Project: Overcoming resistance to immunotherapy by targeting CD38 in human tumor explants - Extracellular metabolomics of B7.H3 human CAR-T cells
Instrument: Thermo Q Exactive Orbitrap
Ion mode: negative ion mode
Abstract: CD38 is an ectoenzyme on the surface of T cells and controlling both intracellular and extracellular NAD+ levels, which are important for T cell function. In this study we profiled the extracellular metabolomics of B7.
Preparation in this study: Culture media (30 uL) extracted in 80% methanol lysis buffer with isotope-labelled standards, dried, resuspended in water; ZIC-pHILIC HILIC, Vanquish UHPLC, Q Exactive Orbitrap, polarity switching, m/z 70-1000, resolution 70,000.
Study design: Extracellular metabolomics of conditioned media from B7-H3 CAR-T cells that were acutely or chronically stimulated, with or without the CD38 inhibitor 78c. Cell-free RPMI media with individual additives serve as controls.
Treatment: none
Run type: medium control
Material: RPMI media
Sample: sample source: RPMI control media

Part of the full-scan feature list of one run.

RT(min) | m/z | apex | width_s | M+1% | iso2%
1.72 | 134.036 | 8.8e5 | 5 | - | -
1.72 | 435.957 | 8.4e5 | 12 | - | -
1.72 | 83.025 | 7.3e5 | 5 | - | -
1.72 | 124.051 | 6.8e5 | 10 | - | -
1.72 | 131.036 | 6.0e5 | 5 | - | -
1.72 | 157.051 | 5.3e5 | 6 | - | -
1.72 | 118.041 | 5.2e5 | 9 | - | -
1.72 | 313.077 | 4.9e5 | 15 | - | -
1.72 | 258.103 | 4.7e5 | 13 | - | -
1.72 | 686.423 | 4.7e5 | 9 | 63 | -
1.72 | 120.056 | 4.4e5 | 5 | - | -
1.72 | 166.062 | 4.4e5 | 3 | - | -
1.72 | 97.040 | 4.4e5 | 7 | - | -
1.72 | 123.056 | 4.2e5 | 5 | - | -
1.72 | 305.247 | 4.1e5 | 10 | - | -
1.72 | 221.085 | 4.1e5 | 12 | - | -
1.72 | 150.030 | 3.9e5 | 6 | - | -
1.72 | 159.067 | 3.8e5 | 9 | - | -
1.72 | 121.040 | 3.7e5 | 6 | - | -
1.72 | 269.248 | 3.4e5 | 10 | - | -
1.72 | 99.020 | 3.3e5 | 21 | - | -
1.72 | 123.020 | 3.2e5 | 9 | - | -
1.72 | 120.020 | 3.1e5 | 5 | - | -
1.72 | 79.957 | 3.0e5 | 8 | - | -
1.72 | 81.046 | 2.8e5 | 9 | - | -
1.72 | 381.135 | 2.7e5 | 12 | - | -
1.72 | 96.009 | 2.6e5 | 23 | - | -
1.72 | 407.247 | 2.5e5 | 10 | - | -
1.72 | 86.025 | 2.4e5 | 36 | - | -
1.72 | 180.077 | 2.4e5 | 9 | - | -
1.74 | 283.137 | 1.8e6 | 9 | 17 | 7
1.74 | 323.168 | 1.1e6 | 13 | 28 | 41
1.74 | 283.110 | 1.0e6 | 9 | 14 | -
1.74 | 225.132 | 1.0e6 | 10 | 27 | -
1.74 | 353.200 | 7.0e5 | 14 | 19 | 22
1.74 | 301.216 | 5.5e5 | 15 | - | -
1.74 | 341.179 | 4.7e5 | 10 | - | -
1.74 | 279.163 | 4.7e5 | 10 | - | -
1.74 | 395.150 | 4.3e5 | 14 | - | -
1.74 | 222.093 | 3.8e5 | 12 | - | -
